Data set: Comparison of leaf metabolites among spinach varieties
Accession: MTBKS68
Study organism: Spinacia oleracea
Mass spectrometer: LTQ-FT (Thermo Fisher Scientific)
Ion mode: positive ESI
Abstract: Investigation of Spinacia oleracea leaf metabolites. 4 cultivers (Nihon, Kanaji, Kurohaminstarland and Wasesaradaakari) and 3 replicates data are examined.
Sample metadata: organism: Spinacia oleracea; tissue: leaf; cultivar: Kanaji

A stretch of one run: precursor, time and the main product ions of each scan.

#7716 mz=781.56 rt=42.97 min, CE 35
strong, 30-100% | 502.56 / 520.31 / 518.35 / 519.41 / 500.26 / 501.21 / 722.51
medium, 10-30% | 521.53 / 503.19 / 517.45
weak, 0-10% | 598.37 / 659.88

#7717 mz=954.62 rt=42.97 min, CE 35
strong, 30-100% | 895.99 / 613.53 / 864.51 / 703.67
medium, 10-30% | 659.69

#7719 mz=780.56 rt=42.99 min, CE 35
strong, 30-100% | 500.32 / 501.56 / 502.28 / 519.42 / 520.59
medium, 10-30% | 721.27 / 518.43
weak, 0-10% | 676.04 / 760.84 / 309.11

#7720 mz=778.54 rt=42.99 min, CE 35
strong, 30-100% | 500.23 / 518.35
weak, 0-10% | 760.49

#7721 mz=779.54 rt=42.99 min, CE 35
strong, 30-100% | 500.43 / 518.53
medium, 10-30% | 501.33
weak, 0-10% | 519.49 / 595.55 / 442.39 / 680.11

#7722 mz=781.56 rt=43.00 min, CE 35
strong, 30-100% | 502.37 / 518.27 / 500.35
medium, 10-30% | 520.31 / 597.30 / 501.29 / 503.39 / 519.46
weak, 0-10% | 598.64 / 521.25 / 721.10 / 566.36

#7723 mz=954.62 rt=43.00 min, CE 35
strong, 30-100% | 736.39 / 594.82 / 791.69 / 815.77 / 936.29 / 613.91 / 413.69
medium, 10-30% | 613.26

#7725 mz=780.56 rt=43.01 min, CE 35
strong, 30-100% | 500.37 / 501.43
medium, 10-30% | 519.52 / 518.31 / 502.33 / 596.38 / 721.72
weak, 0-10% | 597.37 / 595.69 / 520.35

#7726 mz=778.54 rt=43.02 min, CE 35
strong, 30-100% | 500.33
medium, 10-30% | 518.40
weak, 0-10% | 609.79

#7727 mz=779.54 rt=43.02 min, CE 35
strong, 30-100% | 500.26 / 518.27
medium, 10-30% | 501.10 / 595.48 / 519.40

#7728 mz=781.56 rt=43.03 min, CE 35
strong, 30-100% | 500.38 / 502.40 / 503.21 / 520.25
medium, 10-30% | 518.15 / 597.38 / 501.31 / 722.63 / 521.36
weak, 0-10% | 598.37 / 519.30 / 721.34

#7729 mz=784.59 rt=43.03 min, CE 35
strong, 30-100% | 502.26 / 622.50 / 520.36 / 504.45
medium, 10-30% | 643.32 / 522.37 / 611.33 / 503.51 / 267.21
weak, 0-10% | 575.28 / 741.46 / 601.41 / 318.90

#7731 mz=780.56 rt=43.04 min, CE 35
strong, 30-100% | 500.40 / 518.42 / 502.30 / 520.23
medium, 10-30% | 501.34 / 721.39 / 597.74 / 596.61
weak, 0-10% | 658.18 / 442.35 / 705.59

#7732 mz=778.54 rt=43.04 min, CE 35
strong, 30-100% | 500.35 / 518.14
weak, 0-10% | 441.43

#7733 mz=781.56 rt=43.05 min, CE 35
strong, 30-100% | 500.29 / 502.41 / 503.40 / 519.32
medium, 10-30% | 518.43 / 521.32 / 442.33 / 500.90 / 520.48 / 598.23 / 501.54 / 639.15
weak, 0-10% | 678.38 / 597.49

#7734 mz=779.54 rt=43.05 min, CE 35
strong, 30-100% | 500.27 / 518.35
medium, 10-30% | 501.19
weak, 0-10% | 519.49 / 595.30 / 316.95 / 265.14 / 759.73

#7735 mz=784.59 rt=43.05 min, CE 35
strong, 30-100% | 622.26 / 520.17 / 643.53 / 502.11 / 504.50 / 503.69
medium, 10-30% | 751.84 / 766.32 / 520.77 / 601.36
weak, 0-10% | 488.32 / 522.41 / 505.48 / 443.49

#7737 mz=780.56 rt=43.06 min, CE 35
strong, 30-100% | 500.31 / 502.19 / 518.25
medium, 10-30% | 520.30
weak, 0-10% | 597.17 / 519.21 / 630.28

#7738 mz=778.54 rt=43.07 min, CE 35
strong, 30-100% | 500.49 / 532.39
medium, 10-30% | 518.43
weak, 0-10% | 490.46 / 734.32

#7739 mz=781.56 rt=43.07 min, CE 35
strong, 30-100% | 500.36 / 520.34 / 502.53 / 720.77 / 501.64 / 503.58
medium, 10-30% | 504.37 / 521.51 / 518.55 / 722.36 / 598.38
weak, 0-10% | 517.92

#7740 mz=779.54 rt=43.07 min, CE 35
strong, 30-100% | 500.45 / 518.17
medium, 10-30% | 441.36 / 501.60 / 519.40
weak, 0-10% | 595.70

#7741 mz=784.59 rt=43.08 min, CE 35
strong, 30-100% | 622.23 / 502.48 / 504.18 / 520.49 / 522.42
medium, 10-30% | 601.71
weak, 0-10% | 519.83 / 643.35

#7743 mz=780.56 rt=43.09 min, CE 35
strong, 30-100% | 518.32 / 500.43 / 502.64 / 520.41
medium, 10-30% | 501.36 / 597.59
weak, 0-10% | 697.39 / 596.12

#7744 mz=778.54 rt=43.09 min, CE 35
strong, 30-100% | 500.41 / 518.32
medium, 10-30% | 595.34 / 317.37

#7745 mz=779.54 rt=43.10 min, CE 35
strong, 30-100% | 500.36 / 518.34
medium, 10-30% | 501.48
weak, 0-10% | 595.32 / 519.25

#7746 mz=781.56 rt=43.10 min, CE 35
strong, 30-100% | 500.40 / 520.21 / 502.41 / 521.20 / 518.47
medium, 10-30% | 519.31 / 721.24 / 501.60 / 598.73
weak, 0-10% | 444.34

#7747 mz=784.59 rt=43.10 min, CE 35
strong, 30-100% | 520.40 / 504.32 / 502.39 / 643.32 / 443.13 / 601.66
medium, 10-30% | 503.30 / 522.60 / 521.17 / 604.44
weak, 0-10% | 275.48 / 667.34

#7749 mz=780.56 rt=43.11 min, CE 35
strong, 30-100% | 501.37 / 597.55 / 500.37 / 520.42 / 502.24 / 518.36
weak, 0-10% | 443.48

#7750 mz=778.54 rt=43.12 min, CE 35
strong, 30-100% | 500.27 / 518.32
medium, 10-30% | 595.20
weak, 0-10% | 613.72

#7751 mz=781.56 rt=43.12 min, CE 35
strong, 30-100% | 502.35 / 500.30 / 520.35 / 518.07
medium, 10-30% | 519.32 / 501.19 / 503.37 / 721.35
weak, 0-10% | 753.41 / 597.66

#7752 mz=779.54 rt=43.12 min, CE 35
strong, 30-100% | 500.41 / 518.29
medium, 10-30% | 501.32 / 519.38
weak, 0-10% | 610.42 / 650.11 / 613.56

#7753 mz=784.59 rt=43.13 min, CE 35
strong, 30-100% | 502.42 / 643.52 / 520.52 / 622.36 / 496.23 / 504.45
medium, 10-30% | 601.18

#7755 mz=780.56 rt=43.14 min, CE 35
strong, 30-100% | 518.33 / 500.47 / 502.46 / 501.40 / 520.50
medium, 10-30% | 443.39 / 519.42
weak, 0-10% | 597.40 / 726.12 / 442.32

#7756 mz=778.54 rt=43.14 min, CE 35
strong, 30-100% | 500.40 / 518.32
weak, 0-10% | 654.46 / 441.53

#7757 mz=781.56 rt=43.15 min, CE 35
strong, 30-100% | 502.33 / 518.26 / 519.07 / 521.38 / 500.22 / 520.13 / 501.53 / 597.89
medium, 10-30% | 503.37 / 598.54
weak, 0-10% | 721.54

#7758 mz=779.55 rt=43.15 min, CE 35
strong, 30-100% | 500.44 / 518.35 / 501.42
weak, 0-10% | 519.39 / 318.18 / 596.17

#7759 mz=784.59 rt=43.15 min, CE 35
strong, 30-100% | 504.35 / 520.50 / 622.16
medium, 10-30% | 502.44 / 601.45 / 522.36 / 501.81 / 695.26 / 622.91 / 766.36
weak, 0-10% | 643.70 / 387.36

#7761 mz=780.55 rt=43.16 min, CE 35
strong, 30-100% | 502.37 / 500.21 / 519.61 / 596.73 / 518.50
medium, 10-30% | 697.34 / 520.65 / 721.27

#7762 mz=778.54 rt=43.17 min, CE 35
strong, 30-100% | 500.20 / 518.16
weak, 0-10% | 490.33 / 646.98

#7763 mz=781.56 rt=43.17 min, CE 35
strong, 30-100% | 502.37 / 500.34 / 520.64 / 503.30
medium, 10-30% | 501.62 / 519.02 / 521.35 / 721.19
weak, 0-10% | 518.08 / 597.54 / 441.03

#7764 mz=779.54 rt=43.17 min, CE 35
strong, 30-100% | 518.19 / 500.25 / 501.28
medium, 10-30% | 595.32 / 596.04
weak, 0-10% | 735.59

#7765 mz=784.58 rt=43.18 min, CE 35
strong, 30-100% | 504.17 / 502.41 / 520.31
medium, 10-30% | 522.17 / 622.28 / 601.42 / 725.52 / 643.19 / 741.07
weak, 0-10% | 673.58 / 628.57 / 523.48

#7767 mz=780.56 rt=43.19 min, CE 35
strong, 30-100% | 500.31 / 502.36 / 518.07 / 519.37
medium, 10-30% | 501.31 / 597.46
weak, 0-10% | 596.53 / 441.22

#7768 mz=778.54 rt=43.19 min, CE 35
strong, 30-100% | 518.57 / 500.52
weak, 0-10% | 595.50 / 517.57

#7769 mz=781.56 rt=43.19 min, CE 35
strong, 30-100% | 502.44 / 518.43 / 503.40 / 500.34 / 501.82 / 598.50
medium, 10-30% | 520.17 / 753.57 / 519.22
weak, 0-10% | 597.45

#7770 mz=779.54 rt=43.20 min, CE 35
strong, 30-100% | 500.36 / 518.31
medium, 10-30% | 519.24 / 501.60
weak, 0-10% | 595.32 / 445.48 / 317.43

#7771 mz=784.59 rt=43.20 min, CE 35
strong, 30-100% | 504.45 / 520.42 / 502.44
medium, 10-30% | 622.39 / 522.54 / 621.49 / 447.22
weak, 0-10% | 573.19 / 611.46

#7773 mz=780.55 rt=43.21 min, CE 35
strong, 30-100% | 518.20 / 502.31 / 597.72
medium, 10-30% | 501.32 / 500.27
weak, 0-10% | 296.25 / 519.39 / 734.40

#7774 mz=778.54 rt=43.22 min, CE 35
strong, 30-100% | 518.26 / 500.29
medium, 10-30% | 595.28
weak, 0-10% | 444.29

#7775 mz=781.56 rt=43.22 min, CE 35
strong, 30-100% | 502.39 / 500.31 / 501.11
medium, 10-30% | 519.40 / 503.40 / 520.27 / 518.29
weak, 0-10% | 721.49 / 597.73 / 598.50 / 521.28

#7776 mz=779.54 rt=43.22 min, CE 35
strong, 30-100% | 518.31 / 500.34
medium, 10-30% | 595.36
weak, 0-10% | 596.62 / 519.36

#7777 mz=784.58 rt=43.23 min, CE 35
strong, 30-100% | 520.38 / 502.40 / 504.45
medium, 10-30% | 601.34 / 672.35 / 643.48 / 754.59 / 622.69
weak, 0-10% | 668.55 / 755.58 / 523.16 / 445.28 / 503.32 / 387.30

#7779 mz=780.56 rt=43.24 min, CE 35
strong, 30-100% | 520.28 / 500.35 / 502.43 / 501.27
medium, 10-30% | 518.14 / 736.64
weak, 0-10% | 597.45 / 596.41

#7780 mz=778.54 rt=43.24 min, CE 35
strong, 30-100% | 500.30 / 518.35
medium, 10-30% | 595.19
weak, 0-10% | 441.54

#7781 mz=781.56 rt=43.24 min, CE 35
strong, 30-100% | 502.27 / 500.35 / 518.48
medium, 10-30% | 519.65 / 501.40 / 520.44 / 597.40
weak, 0-10% | 503.53 / 443.36 / 517.76 / 598.37 / 720.89

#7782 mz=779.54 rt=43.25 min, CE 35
strong, 30-100% | 500.21 / 501.31 / 518.21
medium, 10-30% | 519.16
weak, 0-10% | 317.02 / 490.76 / 596.43

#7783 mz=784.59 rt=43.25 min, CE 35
strong, 30-100% | 504.37 / 502.21 / 522.28 / 520.46
medium, 10-30% | 445.28 / 601.25 / 505.17
weak, 0-10% | 643.06

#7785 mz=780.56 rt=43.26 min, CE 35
strong, 30-100% | 518.30 / 502.37
medium, 10-30% | 597.67
weak, 0-10% | 319.27 / 500.12 / 501.29

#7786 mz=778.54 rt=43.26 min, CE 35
strong, 30-100% | 518.13 / 500.37
weak, 0-10% | 595.56

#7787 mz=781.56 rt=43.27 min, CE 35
strong, 30-100% | 500.94 / 519.10 / 502.36 / 253.30 / 520.23
medium, 10-30% | 501.59 / 503.38
weak, 0-10% | 518.28

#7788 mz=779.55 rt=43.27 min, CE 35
strong, 30-100% | 500.32 / 518.30 / 501.38 / 519.26
medium, 10-30% | 596.56
weak, 0-10% | 503.26 / 595.46

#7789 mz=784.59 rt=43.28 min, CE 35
strong, 30-100% | 504.28 / 502.46 / 522.23 / 520.37
medium, 10-30% | 601.10 / 604.50 / 245.57
weak, 0-10% | 622.12

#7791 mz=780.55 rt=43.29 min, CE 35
strong, 30-100% | 502.45 / 500.42 / 597.60 / 518.30 / 441.28 / 501.46
medium, 10-30% | 519.32
weak, 0-10% | 520.09

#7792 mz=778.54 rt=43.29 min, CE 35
strong, 30-100% | 500.35
medium, 10-30% | 518.30 / 490.09

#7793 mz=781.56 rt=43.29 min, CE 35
strong, 30-100% | 518.44 / 501.51 / 500.41 / 502.54 / 519.96
medium, 10-30% | 521.36 / 620.01 / 549.51 / 519.06 / 555.87 / 503.53

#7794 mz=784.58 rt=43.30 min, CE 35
strong, 30-100% | 504.24 / 520.38 / 502.37 / 522.22
medium, 10-30% | 622.08 / 688.38 / 503.15 / 601.43
weak, 0-10% | 643.64 / 319.43 / 432.24

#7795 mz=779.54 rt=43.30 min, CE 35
strong, 30-100% | 500.41 / 518.24 / 501.40
medium, 10-30% | 519.28
weak, 0-10% | 444.12 / 595.13 / 273.66

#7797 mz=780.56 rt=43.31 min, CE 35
strong, 30-100% | 520.39 / 502.35 / 518.16 / 500.56 / 501.55
medium, 10-30% | 597.69 / 519.21

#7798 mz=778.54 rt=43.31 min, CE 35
strong, 30-100% | 500.31 / 518.23
medium, 10-30% | 595.34

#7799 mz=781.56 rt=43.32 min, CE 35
strong, 30-100% | 500.22 / 520.39 / 502.32 / 518.28 / 501.23 / 521.42
medium, 10-30% | 519.59 / 597.67 / 597.01 / 598.44
weak, 0-10% | 721.41 / 763.63 / 503.41

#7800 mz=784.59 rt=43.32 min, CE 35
strong, 30-100% | 502.34 / 520.13 / 622.19
medium, 10-30% | 443.41 / 504.37 / 601.52 / 744.37 / 752.26
weak, 0-10% | 615.45 / 344.37 / 521.77

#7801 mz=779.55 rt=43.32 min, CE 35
strong, 30-100% | 500.39
medium, 10-30% | 518.41 / 595.18 / 501.27 / 519.23
weak, 0-10% | 441.31

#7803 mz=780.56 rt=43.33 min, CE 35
strong, 30-100% | 518.16 / 500.36 / 502.27 / 520.21
medium, 10-30% | 441.49
weak, 0-10% | 596.18 / 501.23

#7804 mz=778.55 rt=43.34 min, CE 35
strong, 30-100% | 500.51 / 518.13 / 595.17
medium, 10-30% | 637.31 / 638.31 / 441.22
weak, 0-10% | 488.77 / 499.87

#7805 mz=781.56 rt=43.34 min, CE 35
strong, 30-100% | 500.42 / 520.39 / 518.19 / 501.59 / 502.43
medium, 10-30% | 597.45 / 503.49
weak, 0-10% | 598.49 / 519.39 / 721.57

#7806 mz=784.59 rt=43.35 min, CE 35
strong, 30-100% | 504.37 / 502.39 / 643.53 / 622.44 / 520.39
medium, 10-30% | 501.31 / 600.84 / 766.41 / 387.66
weak, 0-10% | 443.13 / 601.67

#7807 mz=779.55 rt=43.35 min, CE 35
strong, 30-100% | 500.36 / 518.36
medium, 10-30% | 519.36
weak, 0-10% | 501.27

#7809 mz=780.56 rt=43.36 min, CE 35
strong, 30-100% | 500.43 / 502.46 / 518.38 / 501.27
medium, 10-30% | 520.11 / 479.41 / 721.38 / 313.95 / 423.44

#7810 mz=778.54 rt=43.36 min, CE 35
strong, 30-100% | 500.30 / 518.17
medium, 10-30% | 595.39 / 616.26
weak, 0-10% | 552.92 / 614.63

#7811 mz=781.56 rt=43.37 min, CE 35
strong, 30-100% | 500.59 / 520.28
medium, 10-30% | 763.69 / 521.53 / 698.65 / 598.25 / 502.47 / 501.35
weak, 0-10% | 503.52 / 725.56

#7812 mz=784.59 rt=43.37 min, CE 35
strong, 30-100% | 520.53 / 522.18 / 504.50
medium, 10-30% | 643.44 / 502.05

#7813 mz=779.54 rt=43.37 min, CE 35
strong, 30-100% | 518.35 / 500.29 / 501.22
medium, 10-30% | 519.27 / 596.00
weak, 0-10% | 441.37

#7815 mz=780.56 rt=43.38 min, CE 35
strong, 30-100% | 500.27 / 502.53 / 501.25 / 518.38
medium, 10-30% | 520.28 / 597.61
weak, 0-10% | 519.42 / 501.87

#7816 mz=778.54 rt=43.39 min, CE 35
strong, 30-100% | 500.40 / 518.24
weak, 0-10% | 616.59 / 595.69

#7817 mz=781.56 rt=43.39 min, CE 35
strong, 30-100% | 520.17 / 503.39 / 521.28 / 518.81 / 500.79 / 502.60 / 598.58
medium, 10-30% | 698.22
weak, 0-10% | 335.18

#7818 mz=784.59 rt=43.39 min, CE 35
strong, 30-100% | 504.21
medium, 10-30% | 520.28 / 502.20 / 601.51
weak, 0-10% | 319.20

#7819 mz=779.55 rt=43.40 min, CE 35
strong, 30-100% | 500.35 / 518.32
medium, 10-30% | 519.22 / 501.58 / 596.34 / 595.49
weak, 0-10% | 441.43

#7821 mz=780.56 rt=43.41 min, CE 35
strong, 30-100% | 502.31
medium, 10-30% | 500.42 / 721.58
weak, 0-10% | 597.29

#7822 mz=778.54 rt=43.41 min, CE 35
strong, 30-100% | 518.39 / 500.30
weak, 0-10% | 595.46 / 517.79

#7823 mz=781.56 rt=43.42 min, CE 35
strong, 30-100% | 502.46 / 518.24 / 500.31 / 520.31
medium, 10-30% | 501.20 / 519.36 / 503.25 / 597.30 / 521.68
weak, 0-10% | 256.42

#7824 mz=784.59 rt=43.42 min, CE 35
strong, 30-100% | 502.38 / 520.38 / 504.40 / 601.56
weak, 0-10% | 522.62
